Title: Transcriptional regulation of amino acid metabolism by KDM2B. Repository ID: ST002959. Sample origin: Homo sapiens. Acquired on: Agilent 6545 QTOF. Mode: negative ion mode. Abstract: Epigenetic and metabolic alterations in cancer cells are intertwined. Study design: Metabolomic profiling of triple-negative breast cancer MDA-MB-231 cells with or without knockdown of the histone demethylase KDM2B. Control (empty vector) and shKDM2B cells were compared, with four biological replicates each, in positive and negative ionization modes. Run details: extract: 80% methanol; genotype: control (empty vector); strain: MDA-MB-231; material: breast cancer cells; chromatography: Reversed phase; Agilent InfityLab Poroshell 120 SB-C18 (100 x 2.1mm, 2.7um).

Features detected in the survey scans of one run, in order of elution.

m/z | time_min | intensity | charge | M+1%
444.9568 | 1.06 | 2.1e5 | - | -
925.8278 | 1.06 | 2.0e5 | 1 | 54
974.8256 | 1.06 | 2.0e5 | - | -
884.8442 | 1.06 | 1.7e5 | - | -
816.8613 | 1.06 | 1.7e5 | - | -
854.8277 | 1.06 | 1.6e5 | - | -
646.3900 | 1.06 | 1.3e5 | - | -
790.3517 | 1.06 | 1.2e5 | - | -
577.9002 | 1.06 | 1.0e5 | - | -
971.8170 | 1.06 | 9.3e4 | - | -
236.9598 | 1.06 | 8.6e4 | - | -
612.3956 | 1.06 | 7.0e4 | - | -
728.8784 | 1.06 | 5.5e4 | - | -
827.3572 | 1.07 | 3.5e5 | - | -
686.8953 | 1.07 | 3.2e5 | - | -
944.8110 | 1.07 | 3.1e5 | - | -
721.8626 | 1.07 | 3.1e5 | - | -
611.8935 | 1.07 | 2.9e5 | - | -
623.3933 | 1.07 | 2.8e5 | - | -
823.8429 | 1.07 | 2.4e5 | 1 | 44
951.8325 | 1.07 | 2.4e5 | 1 | 54
705.8841 | 1.07 | 1.8e5 | - | -
1027.8078 | 1.07 | 1.4e5 | - | -
773.8707 | 1.07 | 1.0e5 | - | -
631.8796 | 1.07 | 8.1e4 | - | -
847.8429 | 1.07 | 6.4e4 | - | -
733.3622 | 1.08 | 2.3e5 | - | -
196.9462 | 1.08 | 1.6e5 | - | -
729.8521 | 1.08 | 9.6e4 | - | -
128.9583 | 1.09 | 3.4e5 | - | -
134.9421 | 1.12 | 2.6e5 | - | -
184.9849 | 1.12 | 1.3e5 | - | -
538.6868 | 1.13 | 3.3e5 | - | -
409.7443 | 1.13 | 2.2e5 | - | -
310.7990 | 1.13 | 1.2e5 | - | -
467.7033 | 1.14 | 2.0e5 | - | -
436.7177 | 1.14 | 1.3e5 | - | -
124.9632 | 1.16 | 8.7e4 | - | -
523.6311 | 1.17 | 3.8e5 | - | -
138.9196 | 1.17 | 2.4e5 | - | -
